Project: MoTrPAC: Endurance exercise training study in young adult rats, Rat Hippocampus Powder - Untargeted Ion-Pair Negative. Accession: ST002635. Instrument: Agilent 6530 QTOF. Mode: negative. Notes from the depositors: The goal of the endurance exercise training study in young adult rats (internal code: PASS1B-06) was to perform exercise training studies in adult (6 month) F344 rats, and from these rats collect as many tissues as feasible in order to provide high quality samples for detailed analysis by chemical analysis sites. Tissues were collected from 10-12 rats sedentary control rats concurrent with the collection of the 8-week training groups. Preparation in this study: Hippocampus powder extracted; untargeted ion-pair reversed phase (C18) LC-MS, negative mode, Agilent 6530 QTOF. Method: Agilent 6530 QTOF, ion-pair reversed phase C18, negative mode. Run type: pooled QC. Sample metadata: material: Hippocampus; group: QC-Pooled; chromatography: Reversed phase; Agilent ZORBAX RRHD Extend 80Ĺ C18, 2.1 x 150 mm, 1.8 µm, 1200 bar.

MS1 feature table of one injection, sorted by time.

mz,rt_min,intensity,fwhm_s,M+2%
318.986,4.29,1.8e3,13,-
144.976,4.32,1.5e3,12,-
169.955,4.32,1.2e3,7,-
303.015,4.32,1.1e3,17,-
317.980,4.34,1.6e3,10,-
639.974,4.34,1.1e3,11,-
320.987,4.35,2.2e3,15,-
472.998,4.35,1.4e3,12,-
113.926,4.35,1.2e3,7,-
658.946,4.39,1.0e3,9,-
498.173,4.44,2.7e3,8,-
365.136,4.50,1.7e3,11,-
280.104,4.59,1.2e3,9,-
445.091,4.59,1.0e3,9,-
442.083,4.60,1.5e3,8,-
351.131,4.60,1.1e3,7,-
451.114,4.62,1.9e3,8,-
164.072,4.62,1.5e3,9,-
360.163,4.62,1.5e3,7,-
134.896,4.62,1.3e3,18,-
454.122,4.62,1.1e3,10,-
509.121,4.62,1.1e3,7,-
117.929,4.64,1.1e3,10,-
199.851,4.65,1.4e3,27,-
436.148,4.65,1.3e3,7,-
337.025,4.65,1.2e3,11,-
118.925,4.69,1.7e3,16,-
216.854,4.69,1.3e3,30,-
982.996,4.79,2.5e3,89,-
511.953,4.85,1.0e3,30,-
383.114,4.87,3.0e3,10,-
796.206,4.87,1.4e3,18,-
660.055,4.92,1.7e3,12,-
871.222,4.92,1.6e3,8,-
217.003,4.92,1.6e3,30,-
766.195,4.95,1.1e3,10,-
940.002,4.97,2.8e3,58,-
645.088,4.97,1.9e3,16,-
603.041,4.97,1.3e3,17,-
601.041,4.97,1.1e3,17,-
569.103,4.99,4.1e3,14,-
997.188,4.99,1.6e3,11,-
634.153,5.00,1.7e3,10,-
585.072,5.00,1.2e3,16,-
620.135,5.00,1.1e3,12,-
627.016,5.02,1.3e3,16,-
549.126,5.02,1.1e3,17,-
600.033,5.02,1.1e3,13,-
201.958,5.12,1.0e3,41,-
425.081,5.13,3.1e3,11,-
762.212,5.15,1.5e3,9,-
1033.988,5.17,3.6e3,92,-
141.017,5.17,1.3e3,27,-
274.104,5.17,1.1e3,9,-
426.085,5.20,2.2e3,11,-
216.854,5.22,1.3e3,7,-
447.923,5.22,1.0e3,10,-
447.061,5.22,1.0e3,17,-
529.924,5.23,1.5e3,32,-
1165.987,5.23,1.1e3,7,-
130.945,5.25,2.7e3,9,-
966.001,5.25,1.5e3,80,-
429.949,5.25,1.1e3,32,-
446.056,5.27,2.6e3,11,-
365.919,5.27,1.4e3,19,-
891.113,5.28,3.4e3,8,23
467.036,5.28,1.9e3,10,-
557.986,5.28,1.6e3,12,-
118.925,5.28,1.1e3,4,-
549.039,5.30,1.3e3,4,-
543.020,5.30,1.2e3,14,-
913.095,5.30,1.2e3,11,-
560.996,5.30,1.0e3,10,-
779.119,5.32,2.8e3,5,-
544.980,5.32,2.6e3,9,-
333.060,5.33,2.9e3,9,-
1041.042,5.35,1.9e3,91,-
234.955,5.35,1.4e3,5,-
603.070,5.37,2.9e3,6,-
634.000,5.37,2.4e3,8,-
481.998,5.37,1.9e3,7,-
619.039,5.37,1.2e3,9,-
491.078,5.37,1.1e3,6,-
463.025,5.38,2.7e3,8,57
326.988,5.38,1.3e3,5,-
399.031,5.38,1.1e3,5,-
704.100,5.38,1.1e3,6,-
1056.034,5.40,2.5e3,11,-
241.012,5.40,2.4e3,5,-
687.073,5.40,2.2e3,6,-
293.049,5.40,2.0e3,8,-
483.031,5.40,1.5e3,5,-
461.025,5.42,1.2e3,7,-
447.057,5.42,1.1e3,6,-
621.042,5.43,1.1e3,9,-
335.979,5.43,1.1e3,9,-
741.079,5.47,1.5e3,6,-
431.057,5.48,3.1e3,8,-
515.057,5.48,1.9e3,6,-
620.008,5.48,1.1e3,4,-
372.964,5.50,4.6e3,6,-
461.988,5.50,3.6e3,7,-
874.041,5.50,3.2e3,5,-
875.046,5.50,2.9e3,5,39
1139.136,5.50,2.9e3,5,-
859.077,5.50,2.4e3,5,-
281.082,5.50,2.3e3,8,-
1133.120,5.50,2.1e3,5,-
993.142,5.50,2.1e3,6,-
719.098,5.50,1.9e3,7,-
1170.067,5.50,1.8e3,5,-
445.992,5.50,1.6e3,6,-
721.070,5.50,1.6e3,5,-
668.991,5.50,1.5e3,7,-
896.023,5.50,1.3e3,6,-
758.016,5.50,1.2e3,6,-
1148.085,5.50,1.2e3,4,-
865.092,5.52,2.3e3,6,-
645.051,5.52,2.3e3,6,-
1155.103,5.52,1.8e3,4,-
182.013,5.52,1.5e3,5,-
1151.090,5.52,1.5e3,5,-
603.007,5.52,1.1e3,7,-
651.068,5.53,1.2e3,4,-
525.089,5.53,1.0e3,5,-
536.139,5.53,1.0e3,5,-
102.976,5.55,4.0e3,6,-
158.939,5.55,3.7e3,7,-
578.126,5.55,1.8e3,7,-
517.976,5.57,1.4e3,5,-
465.066,5.58,1.2e3,6,-
435.958,5.62,2.0e3,10,-
382.030,5.62,1.8e3,4,-
444.092,5.62,1.2e3,8,-
439.044,5.63,3.2e3,11,-
417.947,5.63,1.4e3,4,-
668.098,5.63,1.0e3,7,-
99.010,5.65,2.7e3,7,-
175.025,5.65,2.2e3,7,-
447.958,5.65,2.2e3,5,-
165.040,5.65,1.9e3,4,-
689.016,5.65,1.9e3,8,-
462.033,5.65,1.1e3,10,-
189.004,5.67,3.3e3,7,-
598.098,5.67,2.8e3,6,-
210.045,5.67,2.5e3,6,-
262.094,5.67,2.5e3,8,-
690.022,5.67,1.5e3,8,-
843.036,5.67,1.3e3,5,-
117.019,5.67,1.3e3,9,-
380.030,5.68,4.3e3,8,-
142.999,5.68,3.2e3,9,-
112.988,5.68,2.9e3,7,-
1109.309,5.68,1.9e3,7,-
589.106,5.68,1.9e3,7,-
496.025,5.68,1.6e3,8,-
111.009,5.68,1.6e3,8,-
141.017,5.68,1.6e3,6,-
59.015,5.68,1.5e3,14,-
174.016,5.68,1.5e3,7,-
347.025,5.68,1.2e3,12,-
738.201,5.73,2.3e3,7,-
645.122,5.75,1.7e3,7,-
509.155,5.75,1.6e3,12,-
531.126,5.75,1.2e3,8,-
241.012,5.77,2.3e3,5,-
471.107,5.77,2.1e3,5,-
196.028,5.77,1.9e3,7,-
433.038,5.77,1.1e3,8,-
592.224,5.80,2.9e3,5,-
663.134,5.80,2.0e3,5,-
610.235,5.80,1.9e3,4,-
574.216,5.80,1.4e3,4,-
391.969,5.80,1.1e3,7,-
310.203,5.80,1.1e3,5,-
102.976,5.82,4.5e3,6,-
383.047,5.82,3.6e3,8,-
639.186,5.82,3.0e3,4,-
571.048,5.82,2.7e3,4,-
522.108,5.82,2.6e3,4,-
1135.336,5.82,2.3e3,5,-
483.980,5.82,2.2e3,5,-
423.040,5.82,2.1e3,5,-
85.030,5.82,1.6e3,8,-
57.035,5.83,4.2e3,5,-
472.130,5.83,1.9e3,4,-
101.025,5.83,1.2e3,7,-
627.137,5.83,1.1e3,5,-
551.140,5.85,3.8e3,6,-
465.970,5.85,2.4e3,7,-
550.119,5.85,2.3e3,6,-
1130.030,5.85,1.3e3,9,-
1112.024,5.85,1.2e3,10,-
582.067,5.87,4.4e3,6,-
888.630,5.87,4.0e3,3,-
443.813,5.87,2.9e3,3,-
163.025,5.87,2.5e3,6,-
790.653,5.87,2.3e3,4,-
447.959,5.87,2.1e3,5,-
737.743,5.87,2.0e3,4,-
